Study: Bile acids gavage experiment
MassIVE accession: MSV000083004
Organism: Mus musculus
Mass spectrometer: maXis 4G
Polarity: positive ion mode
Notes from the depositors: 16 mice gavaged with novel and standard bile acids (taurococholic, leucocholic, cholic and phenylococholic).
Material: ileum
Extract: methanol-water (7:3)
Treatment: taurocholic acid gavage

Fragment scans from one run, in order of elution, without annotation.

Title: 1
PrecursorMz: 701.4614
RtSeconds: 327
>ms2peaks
374.2764 <6%>
374.2108 <3%>
373.2714 <33%>
356.2614 <21%>
355.2612 <100%>
350.1825 <4%>
337.2477 <6%>
309.2549 <3%>
292.1617 <7%>
275.1628 <9%>
273.2141 <3%>
247.1650 <10%>
227.1414 <4%>
196.1384 <3%>
191.1087 <3%>
191.0566 <3%>
184.0848 <5%>
177.0894 <7%>
175.1164 <3%>
157.0989 <4%>
149.1314 <3%>
145.0993 <4%>
137.0621 <6%>
134.0803 <3%>
131.0871 <3%>
129.1072 <3%>
117.0606 <3%>
84.0873 <4%>
END

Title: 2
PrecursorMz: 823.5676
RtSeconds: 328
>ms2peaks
449.2730 <3%>
433.2870 <3%>
432.2803 <22%>
431.2754 <100%>
429.2606 <3%>
416.2840 <2%>
414.3295 <2%>
392.2939 <3%>
376.2851 <8%>
375.2798 <37%>
374.2749 <58%>
373.2703 <41%>
359.2736 <3%>
358.2706 <7%>
357.2707 <45%>
356.2646 <85%>
355.2611 <55%>
339.2529 <3%>
338.2672 <3%>
338.2483 <2%>
337.2471 <2%>
319.2436 <3%>
247.1700 <4%>
245.1549 <5%>
214.1670 <2%>
161.1329 <3%>
END

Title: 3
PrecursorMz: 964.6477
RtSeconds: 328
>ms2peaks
871.5084 <7%>
560.3498 <8%>
557.3652 <12%>
556.3577 <33%>
556.2403 <6%>
555.3513 <31%>
554.3434 <100%>
541.3445 <10%>
540.3388 <26%>
538.3531 <26%>
538.2769 <13%>
537.3367 <22%>
536.3361 <51%>
521.3467 <8%>
520.3395 <47%>
520.2578 <8%>
519.3225 <11%>
518.3212 <28%>
502.3364 <9%>
502.2961 <7%>
487.3080 <6%>
373.2737 <6%>
355.2622 <16%>
217.0799 <6%>
173.1280 <6%>
166.0876 <24%>
150.0620 <8%>
136.0793 <7%>
END

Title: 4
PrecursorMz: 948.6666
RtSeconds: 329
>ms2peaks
554.3408 <8%>
543.3339 <10%>
543.2922 <14%>
542.3235 <9%>
542.2682 <11%>
541.3912 <36%>
540.3884 <100%>
540.3437 <11%>
539.2849 <13%>
538.3472 <25%>
538.2737 <27%>
536.3439 <25%>
522.3229 <9%>
521.3403 <19%>
520.2766 <9%>
504.3107 <19%>
486.3090 <10%>
391.2430 <8%>
374.2784 <12%>
373.2647 <12%>
356.2580 <9%>
355.2565 <14%>
337.2558 <9%>
219.1382 <8%>
215.1412 <10%>
133.1083 <19%>
132.1043 <84%>
130.0905 <9%>
END

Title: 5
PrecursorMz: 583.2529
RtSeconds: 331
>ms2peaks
583.2543 <100%>
568.2263 <8%>
565.2583 <5%>
555.2714 <5%>
539.2756 <6%>
511.2790 <4%>
495.1841 <4%>
447.2492 <4%>
402.1830 <17%>
387.1484 <5%>
356.2518 <7%>
355.2585 <8%>
343.1262 <8%>
320.1264 <6%>
319.1256 <8%>
306.1635 <6%>
305.1171 <11%>
304.1157 <24%>
304.0791 <6%>
297.1240 <17%>
280.1463 <15%>
251.1246 <8%>
234.1422 <5%>
209.1276 <5%>
184.0716 <16%>
175.0498 <4%>
153.0544 <5%>
146.0609 <5%>
END

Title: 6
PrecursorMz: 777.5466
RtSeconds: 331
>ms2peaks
543.2166 <4%>
504.3282 <4%>
427.3277 <4%>
373.2696 <10%>
373.1946 <5%>
371.2661 <5%>
371.1697 <5%>
370.2616 <19%>
370.2029 <4%>
369.2582 <100%>
369.2157 <6%>
368.2530 <6%>
367.2420 <23%>
367.1740 <5%>
355.2590 <12%>
353.2401 <4%>
347.1786 <4%>
284.1481 <3%>
267.1765 <4%>
199.1833 <4%>
197.1250 <4%>
194.1189 <3%>
159.1207 <6%>
133.0669 <4%>
131.0894 <3%>
130.0502 <4%>
129.1088 <4%>
114.0932 <3%>
END

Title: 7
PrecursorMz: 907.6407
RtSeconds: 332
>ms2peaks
504.3142 <15%>
500.3404 <2%>
500.3039 <4%>
499.3367 <7%>
498.3363 <3%>
484.3310 <6%>
483.3328 <28%>
482.3273 <100%>
480.2757 <3%>
466.3107 <2%>
465.3210 <4%>
465.2832 <3%>
464.3141 <18%>
464.2815 <13%>
447.3141 <4%>
446.3070 <19%>
430.3022 <2%>
429.3007 <6%>
428.2955 <19%>
373.2727 <3%>
355.2595 <5%>
END

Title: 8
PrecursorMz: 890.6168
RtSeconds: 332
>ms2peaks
484.3313 <10%>
483.3284 <34%>
482.3304 <100%>
481.3232 <8%>
480.2978 <8%>
480.2646 <8%>
465.3236 <12%>
464.3163 <56%>
448.3021 <9%>
447.3088 <21%>
446.3102 <63%>
432.2768 <6%>
431.2729 <18%>
430.2907 <10%>
429.3013 <30%>
428.2943 <52%>
426.3080 <6%>
410.2829 <6%>
410.2560 <6%>
409.2478 <21%>
407.2443 <7%>
373.2698 <32%>
355.2670 <11%>
338.2555 <6%>
337.2488 <13%>
136.0784 <10%>
129.1032 <11%>
120.0861 <9%>
END

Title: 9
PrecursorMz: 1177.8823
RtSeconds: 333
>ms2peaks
786.5969 <3%>
785.5939 <5%>
376.2932 <6%>
375.2878 <24%>
359.2820 <3%>
358.2797 <30%>
357.2762 <100%>
339.2688 <2%>
END

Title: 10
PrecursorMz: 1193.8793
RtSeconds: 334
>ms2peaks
823.5703 <3%>
803.5953 <2%>
802.5924 <15%>
801.5844 <21%>
786.5934 <3%>
785.5858 <5%>
783.5641 <4%>
431.2741 <12%>
427.3259 <6%>
426.3187 <12%>
415.2811 <6%>
409.2910 <5%>
392.2866 <8%>
391.2821 <25%>
389.2684 <4%>
376.2936 <5%>
375.2877 <18%>
374.2747 <29%>
373.2715 <100%>
359.2788 <3%>
358.2805 <19%>
357.2759 <67%>
356.2648 <9%>
355.2602 <34%>
339.2664 <2%>
END

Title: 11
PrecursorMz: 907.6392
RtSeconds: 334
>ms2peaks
544.2504 <6%>
510.2650 <7%>
503.3354 <6%>
501.3136 <14%>
500.3051 <21%>
499.3398 <13%>
499.3060 <16%>
498.3388 <17%>
498.2941 <22%>
496.3026 <9%>
484.3253 <7%>
483.3329 <26%>
482.3235 <100%>
480.2730 <39%>
465.3123 <7%>
464.2859 <19%>
464.2360 <7%>
463.2729 <11%>
462.2647 <41%>
446.3049 <25%>
445.3228 <8%>
431.2831 <8%>
429.2952 <8%>
428.2936 <18%>
427.3183 <12%>
357.2820 <38%>
189.1317 <7%>
84.0509 <6%>
END

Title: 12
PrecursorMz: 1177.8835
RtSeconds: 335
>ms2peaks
786.5916 <2%>
785.5950 <4%>
376.2906 <5%>
375.2850 <12%>
359.2850 <2%>
358.2796 <25%>
357.2768 <100%>
END

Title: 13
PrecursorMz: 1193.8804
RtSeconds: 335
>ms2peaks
823.5678 <3%>
803.6006 <3%>
802.5847 <18%>
801.5815 <27%>
785.5942 <7%>
785.5178 <2%>
784.5839 <9%>
783.5795 <6%>
588.2415 <3%>
431.2710 <9%>
427.3199 <3%>
426.3213 <8%>
415.2740 <6%>
409.2925 <3%>
409.2343 <4%>
392.2839 <9%>
391.2835 <25%>
389.2739 <3%>
376.2875 <4%>
375.2819 <17%>
374.2737 <19%>
373.9230 <2%>
373.2704 <100%>
371.2524 <3%>
358.2788 <24%>
357.2746 <96%>
356.2640 <9%>
355.2625 <30%>
END

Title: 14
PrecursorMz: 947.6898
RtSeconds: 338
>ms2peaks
544.3564 <13%>
540.4000 <5%>
539.4027 <5%>
524.3835 <7%>
523.3805 <38%>
522.3762 <100%>
505.3736 <10%>
504.3691 <19%>
487.3625 <5%>
486.3572 <22%>
469.3464 <4%>
468.3462 <11%>
132.1054 <2%>
END

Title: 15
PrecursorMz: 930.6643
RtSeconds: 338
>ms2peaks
853.8626 <5%>
611.2747 <7%>
546.3540 <8%>
545.3568 <13%>
544.3574 <29%>
538.2760 <12%>
525.3568 <7%>
524.3749 <9%>
523.3831 <31%>
522.3798 <67%>
521.3547 <6%>
520.2586 <6%>
519.3361 <7%>
505.3713 <28%>
504.3668 <68%>
487.3576 <30%>
486.3584 <78%>
470.3561 <9%>
469.3500 <26%>
468.3468 <100%>
462.2630 <6%>
431.2737 <5%>
426.3300 <10%>
409.2626 <11%>
373.2766 <5%>
338.2526 <6%>
311.1755 <6%>
86.1015 <16%>
END

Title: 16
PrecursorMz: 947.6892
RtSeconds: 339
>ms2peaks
617.3607 <3%>
577.2756 <3%>
544.3615 <15%>
542.3410 <3%>
540.3892 <12%>
539.4135 <6%>
539.2812 <3%>
538.2806 <8%>
524.3793 <9%>
523.3843 <42%>
522.3777 <100%>
506.3672 <3%>
505.3653 <8%>
504.3625 <31%>
504.3159 <5%>
487.3580 <7%>
486.3557 <31%>
469.3496 <4%>
468.3433 <21%>
431.2778 <3%>
373.2786 <3%>
355.2616 <5%>
337.2502 <6%>
275.1720 <3%>
229.1412 <3%>
173.0949 <3%>
132.1030 <7%>
102.0629 <3%>
END

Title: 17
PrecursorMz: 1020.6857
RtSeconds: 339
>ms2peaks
956.0294 <3%>
651.2797 <3%>
617.3473 <25%>
616.3213 <5%>
615.3171 <11%>
597.3831 <6%>
596.3746 <33%>
596.3041 <3%>
595.3735 <100%>
578.3676 <8%>
577.3622 <14%>
577.2409 <3%>
560.3548 <4%>
559.3542 <15%>
544.3578 <3%>
543.2902 <3%>
542.3399 <5%>
541.3356 <5%>
538.2468 <3%>
523.3995 <3%>
468.3424 <3%>
399.3256 <3%>
373.2649 <4%>
313.1487 <7%>
303.1626 <3%>
208.0604 <6%>
168.0673 <3%>
136.0759 <4%>
END

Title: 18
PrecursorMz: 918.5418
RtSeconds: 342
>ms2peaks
688.1812 <3%>
644.2793 <2%>
532.2367 <3%>
513.2062 <4%>
512.3546 <3%>
512.2565 <9%>
511.2602 <37%>
510.2546 <100%>
510.1866 <4%>
510.1523 <2%>
508.2727 <3%>
502.3054 <2%>
489.2791 <7%>
457.3310 <3%>
454.2697 <2%>
432.2748 <3%>
392.1790 <2%>
373.2714 <3%>
371.1533 <3%>
299.1992 <3%>
273.1611 <3%>
230.1151 <2%>
214.1582 <3%>
171.0989 <3%>
141.0741 <3%>
136.0710 <2%>
116.0716 <4%>
84.0502 <2%>
END

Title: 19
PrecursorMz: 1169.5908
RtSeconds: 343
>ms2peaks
1136.4241 <6%>
763.2996 <6%>
762.2930 <9%>
761.3008 <29%>
758.4011 <3%>
682.4235 <4%>
614.3405 <3%>
586.2748 <10%>
585.2665 <10%>
556.3630 <4%>
540.3718 <4%>
510.2593 <3%>
500.2361 <4%>
477.1711 <3%>
476.1767 <18%>
475.1707 <100%>
463.1718 <5%>
461.1881 <3%>
373.2729 <5%>
367.1438 <5%>
356.2694 <4%>
300.1419 <7%>
299.1385 <23%>
243.1547 <4%>
204.0838 <4%>
187.1097 <3%>
145.0572 <4%>
128.0694 <3%>
END

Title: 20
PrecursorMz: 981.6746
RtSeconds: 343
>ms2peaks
579.3476 <2%>
578.3454 <16%>
573.3884 <9%>
558.3666 <9%>
557.3652 <38%>
556.3615 <100%>
540.3540 <2%>
539.3528 <8%>
538.3496 <21%>
521.3478 <5%>
520.3404 <14%>
503.3348 <4%>
502.3289 <11%>
END

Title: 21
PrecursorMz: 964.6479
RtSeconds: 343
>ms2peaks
579.3505 <9%>
578.3439 <20%>
559.3762 <2%>
558.3616 <5%>
557.3661 <40%>
556.3613 <100%>
554.3062 <3%>
540.3629 <4%>
539.3572 <21%>
538.3542 <66%>
522.3452 <10%>
521.3438 <23%>
520.3384 <81%>
504.3363 <6%>
503.3354 <27%>
502.3312 <86%>
410.2616 <2%>
409.2603 <7%>
338.2533 <3%>
337.2502 <12%>
319.2409 <2%>
275.1298 <2%>
248.1349 <3%>
243.1452 <2%>
243.1028 <3%>
166.0877 <10%>
120.0858 <7%>
101.0738 <3%>
END

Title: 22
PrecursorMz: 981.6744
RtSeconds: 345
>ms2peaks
578.3412 <16%>
573.3818 <5%>
573.2654 <3%>
558.3687 <8%>
557.3647 <32%>
556.3597 <100%>
540.3654 <3%>
539.3569 <10%>
538.3547 <19%>
522.3480 <2%>
521.3368 <5%>
520.3412 <19%>
503.3354 <3%>
502.3289 <16%>
END

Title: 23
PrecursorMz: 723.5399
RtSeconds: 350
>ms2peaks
415.2774 <11%>
410.2611 <9%>
409.2539 <39%>
356.2565 <8%>
355.2638 <8%>
337.2364 <47%>
335.2247 <6%>
316.2491 <6%>
299.1345 <15%>
298.2430 <7%>
297.2444 <28%>
280.2376 <16%>
279.2290 <100%>
277.2145 <6%>
261.2204 <17%>
245.1578 <8%>
187.1435 <9%>
187.0373 <6%>
173.1196 <6%>
173.0979 <7%>
161.1347 <8%>
155.1094 <6%>
137.1336 <12%>
137.0925 <7%>
123.1194 <8%>
120.0831 <6%>
109.1020 <12%>
91.0415 <6%>
END

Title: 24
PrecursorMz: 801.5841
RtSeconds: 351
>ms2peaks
509.3044 <7%>
415.2791 <5%>
413.2628 <13%>
413.2108 <4%>
412.1987 <4%>
411.2385 <5%>
409.2637 <9%>
393.2646 <4%>
392.2496 <5%>
392.1593 <4%>
391.2835 <12%>
374.2811 <12%>
373.2730 <82%>
358.2785 <7%>
357.2755 <12%>
356.2637 <26%>
355.2621 <100%>
337.2362 <9%>
315.2299 <6%>
230.1182 <5%>
197.1335 <9%>
195.0994 <6%>
186.0907 <5%>
183.1426 <6%>
177.1129 <4%>
175.0769 <4%>
136.0810 <5%>
86.1021 <6%>
END

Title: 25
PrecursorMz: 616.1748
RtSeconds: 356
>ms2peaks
616.1758 <100%>
614.1900 <8%>
558.1697 <15%>
557.1633 <47%>
557.1038 <7%>
520.2664 <7%>
487.1247 <4%>
485.2775 <4%>
484.2490 <5%>
463.2644 <6%>
462.2604 <13%>
393.2428 <5%>
338.2566 <8%>
313.1503 <12%>
311.2520 <5%>
282.0777 <4%>
267.1571 <4%>
239.1801 <4%>
228.9676 <4%>
226.1384 <4%>
219.1374 <4%>
213.1597 <4%>
199.0194 <4%>
179.0696 <5%>
155.1175 <4%>
150.0634 <4%>
132.1005 <6%>
120.0827 <4%>
END

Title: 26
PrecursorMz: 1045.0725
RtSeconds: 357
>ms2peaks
1045.0826 <8%>
1027.5916 <7%>
915.5043 <14%>
914.5150 <13%>
861.4489 <14%>
802.4128 <9%>
801.4150 <9%>
760.4082 <16%>
674.3680 <8%>
672.3803 <13%>
640.2244 <7%>
639.3392 <7%>
638.3442 <11%>
624.2028 <8%>
617.1770 <12%>
616.1730 <16%>
560.3116 <11%>
559.3006 <36%>
489.2696 <15%>
488.2532 <100%>
432.2314 <7%>
431.2693 <13%>
431.2302 <24%>
317.1891 <35%>
246.1534 <10%>
242.1475 <7%>
176.1158 <8%>
175.1248 <24%>
END

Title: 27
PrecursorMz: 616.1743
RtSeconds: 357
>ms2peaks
616.1763 <100%>
614.1817 <6%>
558.1529 <17%>
557.1614 <36%>
498.1573 <4%>
481.2888 <4%>
480.2806 <4%>
466.2682 <5%>
462.2611 <4%>
435.2409 <3%>
418.2201 <3%>
355.2600 <6%>
337.2549 <9%>
319.9374 <4%>
292.1988 <5%>
283.1100 <4%>
283.0168 <5%>
275.1083 <3%>
256.0838 <4%>
225.1134 <4%>
217.0773 <3%>
208.0619 <4%>
199.0221 <5%>
162.0639 <4%>
148.0083 <6%>
146.0672 <5%>
140.0802 <3%>
126.0253 <5%>
END

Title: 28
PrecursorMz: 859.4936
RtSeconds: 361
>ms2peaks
490.2882 <2%>
469.3096 <3%>
468.3075 <13%>
439.1987 <4%>
438.1951 <25%>
437.1923 <100%>
END

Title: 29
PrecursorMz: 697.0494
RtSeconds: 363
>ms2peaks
674.3824 <10%>
673.3838 <11%>
672.3760 <32%>
561.3013 <10%>
560.2898 <20%>
559.2918 <54%>
489.2617 <21%>
488.2538 <100%>
485.2552 <11%>
438.1936 <12%>
437.1856 <23%>
431.2351 <18%>
356.2214 <12%>
355.2270 <19%>
351.2462 <14%>
327.2422 <10%>
246.1490 <13%>
244.1406 <11%>
243.1347 <47%>
242.1471 <51%>
215.1371 <18%>
214.1579 <9%>
197.1324 <9%>
175.1179 <19%>
173.1057 <9%>
143.0840 <32%>
102.0582 <11%>
86.1005 <13%>
END

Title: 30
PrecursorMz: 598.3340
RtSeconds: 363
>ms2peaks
462.2601 <5%>
423.2502 <6%>
356.2655 <5%>
355.2609 <52%>
338.2524 <3%>
337.2477 <9%>
320.2456 <3%>
319.2411 <6%>
295.1992 <3%>
254.1980 <5%>
245.1548 <5%>
227.1830 <3%>
227.1389 <5%>
213.1611 <4%>
209.0633 <13%>
208.0595 <74%>
199.1438 <6%>
191.1048 <3%>
191.0539 <5%>
190.0511 <55%>
185.1296 <3%>
177.0377 <3%>
163.0594 <12%>
162.0566 <100%>
161.1295 <3%>
146.0654 <5%>
135.1177 <3%>
109.1047 <4%>
END

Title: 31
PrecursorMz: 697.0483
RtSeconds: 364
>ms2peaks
672.3795 <25%>
669.3884 <7%>
560.2997 <21%>
559.2924 <48%>
559.2386 <8%>
490.2582 <8%>
489.2492 <14%>
488.2566 <100%>
484.2779 <20%>
431.2266 <16%>
427.2413 <7%>
415.3183 <7%>
406.2008 <10%>
371.1924 <6%>
356.2139 <13%>
342.2014 <6%>
327.2396 <7%>
317.1915 <7%>
302.1342 <8%>
243.1349 <27%>
242.1506 <39%>
227.1735 <10%>
215.1365 <10%>
197.1267 <17%>
171.1164 <7%>
143.0837 <13%>
115.0914 <10%>
86.1029 <25%>
END

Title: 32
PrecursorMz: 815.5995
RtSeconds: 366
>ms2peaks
405.3013 <3%>
394.2626 <3%>
393.2572 <6%>
389.2924 <2%>
388.2918 <17%>
387.2868 <64%>
371.2823 <3%>
370.2791 <27%>
369.2765 <100%>
357.2782 <7%>
338.2542 <2%>
337.2482 <6%>
319.2382 <2%>
END

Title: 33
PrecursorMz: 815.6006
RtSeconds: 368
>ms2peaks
406.2966 <3%>
403.2782 <2%>
395.2545 <2%>
394.2617 <14%>
393.2596 <46%>
391.2402 <4%>
388.2921 <20%>
387.2890 <67%>
371.2844 <7%>
370.2794 <26%>
369.2761 <100%>
357.2758 <7%>
355.2601 <3%>
353.2406 <3%>
338.2542 <2%>
337.2522 <6%>
END

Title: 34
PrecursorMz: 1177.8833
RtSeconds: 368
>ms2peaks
1174.7339 <2%>
1070.9788 <2%>
786.5845 <6%>
785.6013 <7%>
750.5706 <2%>
474.2603 <4%>
452.2776 <3%>
434.2677 <2%>
393.2965 <7%>
376.2920 <11%>
375.2899 <31%>
374.2682 <2%>
373.2630 <3%>
360.2845 <3%>
359.2808 <3%>
358.2823 <24%>
357.2771 <100%>
355.2629 <2%>
339.2667 <4%>
175.1494 <3%>
END

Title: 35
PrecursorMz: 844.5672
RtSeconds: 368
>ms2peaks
454.2751 <5%>
453.2774 <23%>
452.2750 <100%>
435.2682 <5%>
434.2657 <26%>
391.2206 <7%>
387.2873 <6%>
369.2794 <6%>
312.2608 <13%>
311.2565 <61%>
280.2639 <3%>
216.0637 <4%>
198.0544 <2%>
END

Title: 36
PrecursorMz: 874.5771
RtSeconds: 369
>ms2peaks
540.2981 <4%>
519.3196 <2%>
516.3034 <4%>
483.3094 <4%>
481.2233 <2%>
454.2805 <4%>
453.2821 <14%>
453.1633 <2%>
452.2755 <100%>
452.1816 <3%>
451.2373 <5%>
450.2485 <3%>
449.2484 <14%>
436.2787 <3%>
435.2699 <5%>
434.2632 <27%>
415.2939 <2%>
412.1718 <2%>
391.2201 <6%>
358.2823 <4%>
357.2859 <2%>
312.2568 <7%>
311.2581 <41%>
280.2616 <4%>
216.0661 <3%>
104.1119 <3%>
END

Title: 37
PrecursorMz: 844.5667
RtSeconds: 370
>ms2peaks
516.3008 <3%>
454.3487 <2%>
454.2751 <2%>
453.2790 <29%>
452.2744 <100%>
436.2668 <2%>
435.2664 <4%>
434.2642 <20%>
391.2193 <5%>
357.2784 <2%>
312.2617 <12%>
311.2569 <55%>
280.2605 <3%>
216.0657 <3%>
END

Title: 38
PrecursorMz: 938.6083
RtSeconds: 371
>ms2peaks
697.3768 <4%>
629.2632 <3%>
550.2477 <5%>
547.2899 <7%>
544.3422 <8%>
544.2705 <4%>
543.3242 <7%>
542.3218 <16%>
541.3043 <4%>
519.3300 <4%>
518.3301 <7%>
517.3094 <26%>
517.2527 <4%>
516.3033 <100%>
482.2420 <3%>
459.2332 <5%>
458.2381 <7%>
457.2304 <18%>
415.2833 <4%>
358.2900 <5%>
357.2644 <4%>
243.1291 <4%>
216.0947 <3%>
193.1255 <4%>
191.1259 <4%>
184.0764 <10%>
155.0828 <3%>
104.1097 <16%>
END

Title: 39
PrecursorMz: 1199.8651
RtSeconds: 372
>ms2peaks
810.5842 <2%>
809.5795 <13%>
808.5773 <50%>
807.5740 <100%>
786.5959 <2%>
785.5917 <2%>
434.2938 <5%>
433.2910 <16%>
417.2866 <4%>
416.2834 <27%>
415.2795 <98%>
410.3226 <3%>
END

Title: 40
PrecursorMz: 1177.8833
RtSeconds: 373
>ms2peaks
787.5983 <11%>
786.5956 <35%>
785.5927 <67%>
768.5870 <4%>
767.5831 <7%>
393.2952 <5%>
377.2932 <2%>
376.2908 <11%>
375.2883 <49%>
359.2851 <3%>
358.2802 <25%>
357.2777 <100%>
339.2663 <3%>
END

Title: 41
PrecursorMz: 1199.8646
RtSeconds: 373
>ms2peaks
809.5770 <9%>
808.5769 <38%>
807.5740 <79%>
434.2970 <5%>
433.2910 <18%>
417.2840 <3%>
416.2830 <26%>
415.2794 <100%>
END

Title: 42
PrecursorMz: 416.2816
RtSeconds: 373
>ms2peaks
416.2821 <78%>
358.2705 <18%>
357.2769 <32%>
261.1832 <28%>
235.1669 <27%>
221.1545 <16%>
211.2049 <24%>
203.1836 <16%>
187.1508 <17%>
175.1493 <34%>
173.1375 <19%>
163.1592 <16%>
161.1359 <45%>
157.0943 <19%>
147.1210 <23%>
147.0792 <19%>
137.0628 <17%>
135.0832 <18%>
133.0999 <16%>
133.0698 <28%>
131.0942 <16%>
121.1014 <19%>
120.0855 <16%>
119.0881 <100%>
109.1064 <21%>
107.0882 <49%>
105.0743 <37%>
84.0516 <40%>
END

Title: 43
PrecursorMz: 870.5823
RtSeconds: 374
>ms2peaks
479.2931 <8%>
478.2910 <24%>
339.2792 <3%>
338.2757 <23%>
337.2720 <100%>
306.2762 <2%>
END

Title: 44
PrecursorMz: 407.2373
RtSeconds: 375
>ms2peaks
357.2766 <74%>
355.2626 <30%>
337.2523 <28%>
319.2397 <17%>
247.1684 <23%>
244.2208 <18%>
243.2103 <100%>
235.1710 <11%>
227.1780 <16%>
221.1538 <11%>
215.1807 <33%>
201.1621 <15%>
199.1450 <12%>
189.1665 <14%>
187.1488 <20%>
175.1487 <13%>
161.1342 <27%>
149.1353 <29%>
149.0995 <13%>
147.1189 <35%>
135.1205 <37%>
133.1046 <15%>
121.1042 <27%>
119.0881 <12%>
109.1040 <20%>
107.0903 <12%>
95.0895 <15%>
93.0733 <12%>
END

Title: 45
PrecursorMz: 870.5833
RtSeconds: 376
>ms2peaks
479.2944 <6%>
478.2916 <22%>
339.2804 <4%>
338.2747 <21%>
337.2723 <100%>
306.2753 <3%>
END

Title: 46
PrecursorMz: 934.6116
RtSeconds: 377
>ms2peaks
566.3192 <2%>
544.3261 <8%>
543.3235 <24%>
542.3192 <100%>
520.3416 <5%>
504.2981 <2%>
484.2516 <5%>
483.2459 <18%>
361.2737 <3%>
184.0735 <9%>
END

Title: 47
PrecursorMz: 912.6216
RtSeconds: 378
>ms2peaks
544.3277 <4%>
543.3235 <29%>
542.3201 <95%>
522.3429 <6%>
521.3397 <32%>
520.3389 <93%>
502.3339 <2%>
484.2463 <5%>
483.2482 <18%>
385.2722 <3%>
337.2707 <6%>
185.0780 <5%>
184.0746 <100%>
146.9842 <4%>
104.1138 <3%>
END

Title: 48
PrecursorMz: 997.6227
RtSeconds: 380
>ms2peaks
542.3199 <3%>
522.3481 <6%>
522.2524 <10%>
521.3420 <25%>
520.3370 <100%>
500.2716 <5%>
478.2917 <12%>
457.2242 <3%>
337.2734 <6%>
185.0804 <3%>
184.0741 <66%>
104.1119 <2%>
END

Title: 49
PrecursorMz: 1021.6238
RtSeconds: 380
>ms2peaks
566.3300 <4%>
548.2888 <5%>
546.3477 <3%>
546.2831 <2%>
545.3412 <36%>
544.3370 <100%>
543.3256 <7%>
542.3199 <16%>
521.3472 <4%>
520.3380 <6%>
500.2690 <6%>
479.3021 <6%>
478.2906 <14%>
337.2719 <6%>
186.0756 <3%>
185.0768 <7%>
184.0734 <68%>
104.1089 <2%>
END

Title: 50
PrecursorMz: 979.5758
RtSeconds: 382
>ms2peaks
543.3232 <18%>
542.3179 <34%>
522.3393 <4%>
521.3419 <11%>
520.3379 <39%>
504.2982 <11%>
503.2935 <25%>
502.2892 <100%>
501.2711 <5%>
500.2812 <16%>
500.2192 <4%>
485.2775 <7%>
484.2803 <11%>
482.3156 <4%>
480.2946 <7%>
479.2876 <14%>
478.2886 <61%>
461.2873 <7%>
460.2787 <9%>
362.2836 <7%>
361.2713 <34%>
338.2756 <5%>
337.2739 <21%>
330.2777 <6%>
287.2347 <4%>
198.0520 <4%>
184.0740 <6%>
104.1102 <4%>
END

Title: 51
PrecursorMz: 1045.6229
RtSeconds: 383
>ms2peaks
1042.6818 <5%>
1041.6798 <12%>
1040.6752 <3%>
569.3411 <3%>
568.3372 <8%>
544.3362 <3%>
543.3245 <2%>
542.3197 <10%>
523.3464 <5%>
522.3425 <27%>
521.3402 <62%>
520.3368 <100%>
502.3282 <2%>
184.0745 <10%>
104.1111 <9%>
END
